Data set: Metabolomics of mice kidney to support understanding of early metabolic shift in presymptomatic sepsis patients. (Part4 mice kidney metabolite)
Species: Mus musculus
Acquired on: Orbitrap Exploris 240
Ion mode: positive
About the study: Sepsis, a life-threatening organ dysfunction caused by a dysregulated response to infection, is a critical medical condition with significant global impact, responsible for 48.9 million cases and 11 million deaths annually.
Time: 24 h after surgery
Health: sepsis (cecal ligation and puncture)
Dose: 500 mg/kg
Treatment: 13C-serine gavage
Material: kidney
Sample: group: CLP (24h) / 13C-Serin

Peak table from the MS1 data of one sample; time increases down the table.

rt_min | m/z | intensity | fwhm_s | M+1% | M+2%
6.96 | 607.923 | 9.0e5 | 3 | - | -
6.96 | 702.787 | 8.7e5 | 3 | - | -
6.96 | 613.943 | 8.5e5 | 3 | - | -
6.96 | 457.243 | 7.1e5 | 3 | - | -
6.96 | 553.600 | 7.1e5 | 3 | 77 | -
6.96 | 613.541 | 6.6e5 | 3 | - | -
6.96 | 877.481 | 6.5e5 | 3 | 171 | -
6.96 | 608.124 | 6.2e5 | 3 | - | -
6.96 | 766.674 | 6.1e5 | 3 | 130 | -
6.96 | 607.723 | 5.2e5 | 3 | - | -
6.96 | 394.234 | 4.9e5 | 3 | - | -
6.96 | 227.175 | 4.0e5 | 5 | - | -
6.97 | 529.921 | 1.7e6 | 3 | 96 | -
6.97 | 544.346 | 1.2e6 | 3 | - | -
6.97 | 204.123 | 8.2e5 | 3 | - | -
6.97 | 835.128 | 5.1e5 | 3 | - | -
6.97 | 655.377 | 4.7e5 | 3 | - | -
6.97 | 635.355 | 4.6e5 | 3 | - | -
6.97 | 626.347 | 4.2e5 | 3 | - | -
6.97 | 608.324 | 3.8e5 | 3 | - | -
6.98 | 451.255 | 1.5e6 | 3 | - | -
6.98 | 459.222 | 1.1e6 | 3 | - | -
6.98 | 391.177 | 1.0e6 | 3 | - | -
6.98 | 435.207 | 9.5e5 | 3 | 28 | -
6.98 | 933.524 | 9.3e5 | 3 | - | -
6.98 | 933.406 | 8.9e5 | 3 | - | -
6.98 | 473.237 | 8.8e5 | 3 | - | -
6.98 | 180.102 | 8.3e5 | 3 | - | -
6.98 | 393.214 | 7.4e5 | 3 | - | -
6.98 | 380.218 | 6.6e5 | 3 | - | -
6.98 | 203.139 | 6.4e5 | 4 | - | -
6.98 | 626.596 | 5.6e5 | 3 | - | -
6.98 | 805.370 | 5.5e5 | 4 | 97 | -
6.98 | 718.363 | 5.4e5 | 3 | 89 | -
6.98 | 500.262 | 4.8e5 | 3 | 74 | -
6.98 | 590.318 | 4.7e5 | 4 | - | -
6.98 | 933.228 | 4.6e5 | 3 | - | -
6.98 | 713.376 | 4.1e5 | 3 | - | -
6.99 | 500.345 | 1.9e6 | 3 | - | -
6.99 | 311.143 | 1.7e6 | 3 | - | -
6.99 | 569.378 | 1.6e6 | 3 | 64 | -
6.99 | 435.240 | 1.2e6 | 3 | - | -
6.99 | 610.939 | 9.1e5 | 3 | - | -
6.99 | 366.203 | 7.9e5 | 3 | - | -
6.99 | 933.288 | 7.4e5 | 4 | - | -
6.99 | 763.922 | 6.7e5 | 4 | - | -
6.99 | 611.139 | 6.6e5 | 3 | - | -
6.99 | 933.347 | 6.6e5 | 3 | - | -
6.99 | 401.262 | 5.8e5 | 3 | - | -
6.99 | 408.249 | 5.3e5 | 4 | - | -
6.99 | 538.307 | 4.7e5 | 3 | - | -
7.00 | 826.853 | 2.5e6 | 3 | - | -
7.00 | 826.769 | 2.5e6 | 3 | 95 | -
7.00 | 826.935 | 2.4e6 | 4 | - | -
7.00 | 763.480 | 2.3e6 | 3 | - | -
7.00 | 763.404 | 2.1e6 | 3 | - | -
7.00 | 213.160 | 1.9e6 | 3 | - | -
7.00 | 827.185 | 1.7e6 | 3 | - | -
7.00 | 763.249 | 1.7e6 | 3 | - | -
7.00 | 763.172 | 1.7e6 | 4 | 54 | -
7.00 | 763.556 | 1.6e6 | 3 | - | -
7.00 | 902.111 | 1.4e6 | 3 | - | -
7.00 | 827.269 | 1.3e6 | 3 | - | -
7.00 | 519.600 | 1.3e6 | 3 | 95 | -
7.00 | 826.686 | 1.3e6 | 3 | 194 | -
7.00 | 901.838 | 1.3e6 | 3 | - | -
7.00 | 901.747 | 1.2e6 | 3 | - | -
7.00 | 763.634 | 1.2e6 | 3 | - | -
7.00 | 320.207 | 1.0e6 | 2 | - | -
7.00 | 748.453 | 9.7e5 | 3 | - | -
7.00 | 708.874 | 8.5e5 | 3 | - | -
7.00 | 763.097 | 8.2e5 | 3 | - | -
7.00 | 682.844 | 8.2e5 | 4 | - | -
7.00 | 902.202 | 8.1e5 | 3 | - | -
7.00 | 336.192 | 8.0e5 | 3 | - | -
7.00 | 557.284 | 6.6e5 | 4 | 55 | -
7.00 | 686.371 | 6.4e5 | 3 | - | -
7.00 | 506.295 | 5.6e5 | 3 | - | -
7.00 | 836.904 | 5.6e5 | 3 | - | -
7.00 | 721.385 | 4.8e5 | 3 | - | -
7.00 | 709.160 | 4.0e5 | 3 | - | -
7.00 | 762.403 | 3.8e5 | 4 | - | -
7.01 | 352.166 | 1.9e6 | 3 | - | -
7.01 | 583.650 | 1.9e6 | 3 | 101 | -
7.01 | 763.326 | 1.6e6 | 3 | - | -
7.01 | 902.020 | 1.5e6 | 3 | - | -
7.01 | 901.928 | 1.2e6 | 3 | - | -
7.01 | 708.945 | 1.1e6 | 3 | - | -
7.01 | 874.971 | 1.1e6 | 3 | 105 | -
7.01 | 763.712 | 9.3e5 | 2 | - | -
7.01 | 302.208 | 9.1e5 | 3 | - | -
7.01 | 324.189 | 8.1e5 | 4 | - | -
7.01 | 423.275 | 8.1e5 | 3 | - | -
7.01 | 708.406 | 6.7e5 | 4 | - | -
7.01 | 736.398 | 6.1e5 | 3 | - | -
7.01 | 901.657 | 6.0e5 | 3 | - | -
7.01 | 709.089 | 5.8e5 | 3 | - | -
7.01 | 763.864 | 5.3e5 | 3 | - | -
7.01 | 514.372 | 5.2e5 | 5 | - | -
7.01 | 552.800 | 4.1e5 | 3 | - | -
